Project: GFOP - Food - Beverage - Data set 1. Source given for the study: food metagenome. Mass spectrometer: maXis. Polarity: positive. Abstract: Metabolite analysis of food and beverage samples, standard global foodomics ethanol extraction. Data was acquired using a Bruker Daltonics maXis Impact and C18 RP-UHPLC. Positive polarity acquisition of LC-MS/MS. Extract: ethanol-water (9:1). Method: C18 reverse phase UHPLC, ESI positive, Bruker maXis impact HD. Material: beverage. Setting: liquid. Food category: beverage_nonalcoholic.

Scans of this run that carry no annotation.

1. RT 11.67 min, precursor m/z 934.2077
[133.0869,9.49]
[166.0914,3.96]
[245.2260,10.22]
[263.2360,20.92]
[264.2386,4.15]
[307.2628,100.00]
[308.2670,24.26]
[309.2766,12.29]
[655.4387,4.68]
[655.9406,5.94]
[701.3907,31.98]
[702.3904,9.95]
[745.4163,11.90]
[746.4165,5.58]
[795.5594,4.63]
[796.0541,3.98]
[930.6619,4.40]
[931.3227,5.55]
[931.6547,5.65]
[931.9891,10.24]
[932.3163,7.18]
[932.6462,7.26]

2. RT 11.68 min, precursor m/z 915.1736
[95.0856,4.75]
[109.1006,4.39]
[133.0862,10.32]
[177.1136,4.02]
[245.2250,9.27]
[263.2373,17.33]
[307.2629,100.00]
[308.2667,21.89]
[309.2757,11.82]
[585.4847,7.48]
[633.4271,5.04]
[633.9251,5.00]
[657.3623,10.30]
[658.3759,4.46]
[701.3927,16.44]
[702.3980,7.23]
[773.5433,7.67]
[774.0462,3.96]
[831.5403,4.25]
[911.6300,4.42]
[911.9748,5.62]
[915.1750,99.17]

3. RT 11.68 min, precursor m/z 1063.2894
[89.0616,4.49]
[95.0835,4.14]
[133.0849,8.49]
[161.1323,3.78]
[245.2270,8.77]
[263.2383,17.07]
[264.2422,3.68]
[283.1747,3.68]
[307.2628,100.00]
[308.2669,21.91]
[309.2751,9.11]
[613.4292,3.68]
[613.9285,3.87]
[919.5959,10.91]
[920.6004,6.67]
[921.5987,3.20]
[963.6302,6.09]
[1059.7345,3.58]
[1060.7701,5.19]
[1061.2726,4.05]
[1061.7703,6.35]
[1063.2947,69.24]

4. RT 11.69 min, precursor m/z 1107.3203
[133.0873,10.14]
[151.0969,4.76]
[177.1115,6.38]
[195.1202,7.18]
[199.1294,4.15]
[239.1472,5.62]
[245.2280,8.60]
[263.2364,16.65]
[264.2404,4.76]
[283.1726,5.28]
[307.2625,100.00]
[308.2663,21.46]
[309.2776,14.71]
[327.2007,5.70]
[875.5715,5.80]
[919.5989,5.49]
[1103.7604,6.37]
[1104.8352,3.90]
[1105.2931,5.47]
[1105.3502,4.17]
[1105.7979,4.05]
[1107.3159,80.86]

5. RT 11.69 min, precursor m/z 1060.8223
[133.0849,7.42]
[177.1126,3.14]
[245.2233,8.27]
[263.2360,16.44]
[307.2623,100.00]
[308.2666,23.71]
[309.2780,9.48]
[311.2932,3.43]
[613.4285,5.13]
[613.9318,3.22]
[919.5922,9.01]
[920.6074,4.10]
[963.6207,4.62]
[1057.7169,5.11]
[1058.0607,5.52]
[1058.3938,6.93]
[1058.7217,7.42]
[1059.0569,7.34]

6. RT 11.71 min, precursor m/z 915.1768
[89.0600,3.56]
[133.0863,7.67]
[177.1100,3.77]
[245.2267,9.57]
[263.2372,16.92]
[307.2628,100.00]
[308.2667,18.70]
[309.2757,6.32]
[493.8061,4.02]
[585.4780,4.23]
[633.4257,5.04]
[657.3660,14.95]
[658.3672,6.05]
[701.3920,16.52]
[702.3942,4.59]
[773.5433,7.20]
[774.0471,6.68]
[831.5350,4.63]
[911.6373,3.56]
[911.9728,5.11]
[912.6490,3.67]
[915.1747,98.44]

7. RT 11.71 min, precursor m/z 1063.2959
[109.1029,3.45]
[133.0851,4.55]
[165.1632,3.94]
[177.1116,3.84]
[195.1243,3.21]
[245.2271,6.28]
[263.2362,15.73]
[281.2470,3.10]
[307.2622,100.00]
[308.2671,21.92]
[309.2743,9.76]
[310.2815,4.63]
[613.4293,4.49]
[613.9346,3.43]
[919.5956,10.75]
[920.5956,5.86]
[963.6187,4.28]
[1059.0549,3.31]
[1060.7588,4.79]
[1061.2678,3.87]
[1061.7798,4.13]
[1063.2902,67.82]

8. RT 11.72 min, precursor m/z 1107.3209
[89.0610,9.88]
[133.0851,11.65]
[177.1116,11.27]
[195.1224,8.00]
[199.1302,6.27]
[239.1484,6.34]
[245.2268,12.88]
[263.2367,22.27]
[283.1764,6.70]
[307.2635,100.00]
[308.2670,25.66]
[309.2770,19.78]
[310.2816,4.61]
[327.2002,4.83]
[875.5671,6.58]
[919.5879,8.19]
[920.6056,5.62]
[963.6150,4.57]
[1103.7595,4.73]
[1105.3027,5.31]
[1105.8062,4.71]
[1107.3169,84.57]

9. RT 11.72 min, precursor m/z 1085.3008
[109.1020,3.80]
[133.0857,12.30]
[177.1132,4.43]
[199.1314,4.74]
[239.1489,4.25]
[245.2267,10.35]
[263.2354,18.81]
[264.2385,4.41]
[283.1766,3.08]
[307.2625,100.00]
[308.2650,20.92]
[309.2744,16.87]
[310.2831,3.82]
[311.2943,3.06]
[919.5939,6.66]
[963.6398,3.98]
[1007.6395,3.17]
[1082.7719,4.29]
[1083.0773,3.64]
[1083.2954,3.74]
[1083.7843,4.03]
[1085.3074,49.80]

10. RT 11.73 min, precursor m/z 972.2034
[109.1003,3.20]
[133.0854,5.26]
[239.1506,4.00]
[245.2259,6.73]
[263.2375,11.12]
[307.2614,100.00]
[308.2648,21.97]
[309.2755,16.42]
[969.6747,7.82]
[970.0054,7.93]
[970.3431,19.47]
[970.6789,14.29]
[972.2067,27.27]

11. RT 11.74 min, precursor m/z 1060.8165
[133.0858,10.11]
[177.1135,3.59]
[239.1494,3.29]
[245.2240,11.74]
[263.2357,16.98]
[264.2397,3.02]
[283.1749,3.26]
[283.2593,3.24]
[307.2635,100.00]
[308.2660,23.52]
[309.2778,12.76]
[613.4353,3.80]
[919.5984,9.20]
[920.6008,4.89]
[963.6231,3.49]
[1057.7253,5.55]
[1058.0658,8.55]
[1058.3909,11.49]
[1058.7163,8.70]
[1059.0623,8.87]

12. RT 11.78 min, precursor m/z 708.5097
[439.2069,12.32]
[495.2644,57.62]
[496.2716,21.73]
[497.2786,3.42]
[551.3298,91.26]
[552.3298,31.42]
[553.3380,8.18]
[607.3909,100.00]
[608.3955,41.63]
[609.4025,11.09]
[663.4543,73.88]
[664.4584,37.50]
[665.4568,8.69]
[691.4227,3.08]
[708.5096,5.34]

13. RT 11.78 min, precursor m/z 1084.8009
[89.0587,3.27]
[109.1004,3.10]
[133.0856,6.25]
[177.1140,3.45]
[199.1341,8.69]
[239.1515,3.51]
[245.2253,9.78]
[263.2361,22.09]
[264.2399,3.90]
[307.2628,100.00]
[308.2650,24.07]
[309.2795,34.52]
[310.2840,6.05]
[325.2725,3.04]
[919.5892,4.20]
[963.6216,5.80]
[964.6258,3.64]
[1082.7316,7.31]
[1083.2623,4.07]
[1084.7998,34.11]

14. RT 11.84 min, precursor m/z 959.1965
[89.0596,3.52]
[95.0867,3.43]
[109.1019,4.42]
[133.0870,11.08]
[165.0903,3.43]
[177.1123,3.30]
[195.1251,4.17]
[245.2194,5.97]
[263.2370,11.40]
[307.2624,100.00]
[308.2653,19.95]
[309.2751,7.70]
[311.2950,3.59]
[745.4091,4.02]
[955.3306,4.71]
[955.6631,11.35]
[956.0002,9.18]
[956.3280,7.90]
[956.6702,8.28]
[957.0067,3.79]
[957.3197,4.62]
[959.1982,30.13]

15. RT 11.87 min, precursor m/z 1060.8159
[89.0610,5.26]
[133.0857,6.49]
[195.1232,3.88]
[199.1335,3.92]
[245.2261,8.48]
[263.2359,14.38]
[264.2402,3.71]
[281.2498,3.95]
[307.2628,100.00]
[308.2655,20.41]
[309.2780,17.71]
[310.2832,3.35]
[613.4269,5.09]
[613.9295,5.85]
[919.5967,9.67]
[920.5969,6.38]
[963.6196,6.03]
[1057.7172,4.97]
[1058.0563,8.34]
[1058.3892,11.35]
[1058.7234,11.96]
[1059.0676,7.29]

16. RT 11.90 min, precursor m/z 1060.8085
[133.0856,6.77]
[177.1128,3.74]
[199.1340,3.89]
[245.2250,9.48]
[263.2356,19.59]
[264.2417,3.89]
[307.2631,100.00]
[308.2667,21.80]
[309.2779,14.40]
[613.4285,4.48]
[613.9302,4.06]
[919.5944,9.02]
[920.5944,6.32]
[963.6257,4.42]
[964.6357,3.51]
[1057.7299,4.02]
[1058.0668,8.50]
[1058.3937,7.03]
[1058.7284,10.52]
[1059.0648,9.07]

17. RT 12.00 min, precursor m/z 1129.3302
[133.0857,10.23]
[245.2256,9.61]
[263.2355,16.77]
[264.2402,4.37]
[307.2615,100.00]
[308.2659,23.93]
[309.2732,7.79]
[351.2960,4.97]
[1007.6469,9.16]
[1008.6519,5.95]
[1051.6685,6.34]
[1126.8004,3.37]
[1127.1005,3.68]
[1127.3057,6.98]
[1127.8071,4.66]
[1129.3284,67.29]

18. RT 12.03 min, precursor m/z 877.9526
[133.0860,9.01]
[165.0910,7.53]
[166.0912,6.74]
[177.0959,4.77]
[210.1154,5.81]
[239.1480,4.77]
[245.2268,9.16]
[263.2391,13.18]
[307.2235,4.08]
[307.2621,100.00]
[308.2651,26.68]
[309.2743,9.11]
[451.3501,12.89]
[613.3361,4.08]
[685.4710,4.72]
[701.3937,7.92]
[743.4923,16.33]
[743.9955,9.80]
[744.4835,5.71]
[765.4955,4.58]
[874.5754,5.41]
[877.9545,51.76]

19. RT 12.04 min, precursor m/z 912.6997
[123.1176,3.83]
[133.0870,10.12]
[177.1111,4.27]
[245.2272,13.24]
[263.2358,15.97]
[265.2540,4.40]
[307.2625,100.00]
[308.2662,10.63]
[309.2797,11.23]
[482.3151,5.88]
[493.3064,6.32]
[585.4869,5.68]
[586.4797,4.40]
[633.4237,4.34]
[657.3644,23.77]
[658.3658,6.79]
[701.3907,14.36]
[702.3981,8.27]
[773.5544,8.31]
[774.0423,6.86]
[910.5901,4.34]
[910.9658,6.19]

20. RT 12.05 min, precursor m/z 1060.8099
[109.1001,3.32]
[133.0877,7.00]
[147.1184,3.80]
[177.1115,3.18]
[195.1236,3.36]
[245.2256,14.23]
[246.2278,3.84]
[263.2376,15.97]
[264.2398,6.26]
[307.2609,100.00]
[308.2653,22.20]
[309.2759,7.42]
[613.4286,4.24]
[919.5931,9.48]
[920.5935,6.23]
[963.6118,4.96]
[964.6270,4.85]
[1057.7134,4.72]
[1058.0591,7.06]
[1058.3920,9.39]
[1058.7275,11.22]
[1059.0559,8.59]

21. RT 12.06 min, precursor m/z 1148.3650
[133.0853,3.82]
[245.2244,8.76]
[263.2367,18.81]
[264.2407,3.89]
[281.2471,6.15]
[307.2622,100.00]
[308.2657,20.29]
[309.2752,4.88]
[351.2925,3.31]
[701.4781,3.33]
[701.9800,3.54]
[1095.7006,11.82]
[1096.7041,6.59]

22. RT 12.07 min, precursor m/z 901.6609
[133.0873,8.08]
[165.0934,4.11]
[166.0886,3.88]
[177.1109,7.20]
[195.1219,3.29]
[245.2299,3.79]
[246.2279,3.58]
[263.2359,13.72]
[307.2620,100.00]
[308.2661,24.48]
[309.2700,4.82]
[603.3635,3.73]
[633.4272,5.29]
[657.3655,11.87]
[658.3696,4.03]
[701.3951,8.37]
[702.4025,3.47]
[773.5427,3.73]
[898.5906,7.67]
[899.0998,4.73]
[899.6007,6.08]
[901.6625,52.83]

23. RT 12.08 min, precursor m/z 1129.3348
[89.0593,4.17]
[123.1173,3.70]
[133.0863,7.76]
[177.1113,3.48]
[195.1235,3.52]
[245.2240,11.83]
[263.2379,14.37]
[264.2375,3.72]
[281.2482,4.63]
[307.2620,100.00]
[308.2651,19.52]
[309.2707,8.53]
[1007.6498,9.24]
[1008.6638,4.88]
[1051.6691,6.46]
[1126.7606,4.34]
[1126.8195,3.99]
[1127.0902,5.20]
[1127.3191,4.71]
[1127.4138,4.17]
[1127.8246,3.70]
[1129.3304,69.87]

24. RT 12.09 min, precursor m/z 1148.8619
[133.0868,6.23]
[179.1423,3.55]
[239.1472,4.02]
[245.2260,10.80]
[263.2367,19.64]
[264.2398,4.41]
[281.2453,7.95]
[307.2618,100.00]
[308.2650,20.17]
[309.2754,6.15]
[341.2305,3.74]
[701.4821,3.23]
[1095.7000,13.43]
[1096.6997,9.17]

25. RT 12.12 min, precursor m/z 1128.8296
[133.0866,7.06]
[165.1645,3.98]
[177.1131,3.65]
[239.1476,5.85]
[245.2253,9.95]
[263.2362,19.65]
[264.2402,4.31]
[281.2499,5.32]
[307.2620,100.00]
[308.2668,27.71]
[309.2720,7.23]
[311.2939,3.83]
[351.2899,3.68]
[875.5638,4.51]
[1007.6453,5.95]
[1051.6754,6.85]
[1052.6820,4.11]
[1126.4197,3.75]
[1126.8077,5.24]
[1127.0972,3.73]
[1127.2903,4.71]
[1128.8296,47.41]

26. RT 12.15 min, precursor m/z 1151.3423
[111.1174,3.30]
[133.0855,3.67]
[195.1228,3.06]
[245.2270,9.36]
[263.2359,20.06]
[281.2457,6.81]
[283.1725,3.05]
[307.2626,100.00]
[308.2653,21.08]
[309.2747,5.82]
[1095.6990,13.11]
[1096.7036,10.23]
[1097.7097,3.22]
[1151.3438,91.21]

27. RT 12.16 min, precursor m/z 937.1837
[89.0615,6.05]
[133.0887,6.59]
[144.0765,4.65]
[177.1103,3.94]
[195.1216,5.30]
[245.2254,11.04]
[246.2259,4.14]
[263.2367,15.45]
[264.2383,4.01]
[283.2611,6.29]
[307.2618,99.27]
[308.2662,28.37]
[309.2724,5.26]
[515.3237,4.42]
[655.4467,5.10]
[669.4139,3.84]
[701.3893,25.27]
[702.3967,6.32]
[745.4160,11.41]
[795.5512,6.93]
[935.6522,4.96]
[937.1859,100.00]

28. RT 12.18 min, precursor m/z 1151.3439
[195.1219,3.36]
[245.2245,11.86]
[263.2359,20.85]
[264.2368,4.24]
[281.2445,5.59]
[307.2625,100.00]
[308.2654,22.68]
[309.2723,7.03]
[341.2325,3.05]
[1095.7006,16.19]
[1096.6985,8.92]
[1097.7112,3.01]
[1151.3401,85.11]

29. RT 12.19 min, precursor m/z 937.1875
[109.1001,4.70]
[133.0861,10.14]
[144.0769,4.03]
[195.1217,4.10]
[239.1515,3.69]
[245.2276,6.11]
[263.2390,10.00]
[264.2366,4.23]
[283.2611,4.20]
[307.2627,100.00]
[308.2668,16.75]
[309.2755,13.29]
[504.3220,4.03]
[515.3164,5.07]
[585.4803,3.86]
[701.3935,21.41]
[702.3947,5.81]
[745.4200,13.70]
[746.4185,5.54]
[796.0475,5.71]
[854.0614,4.13]
[937.1860,88.33]

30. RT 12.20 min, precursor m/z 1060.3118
[89.0608,3.49]
[95.0865,3.01]
[133.0846,7.94]
[245.2240,9.95]
[263.2361,21.41]
[264.2412,5.43]
[281.2465,4.83]
[307.2619,100.00]
[308.2659,24.49]
[309.2752,8.54]
[613.4337,6.39]
[613.9275,4.35]
[914.6658,4.05]
[919.5945,17.14]
[920.6057,6.85]
[921.6178,3.49]
[963.6216,6.60]
[964.6156,3.43]
[1057.7107,3.63]
[1058.0564,9.23]
[1058.3965,11.38]
[1058.7345,8.98]
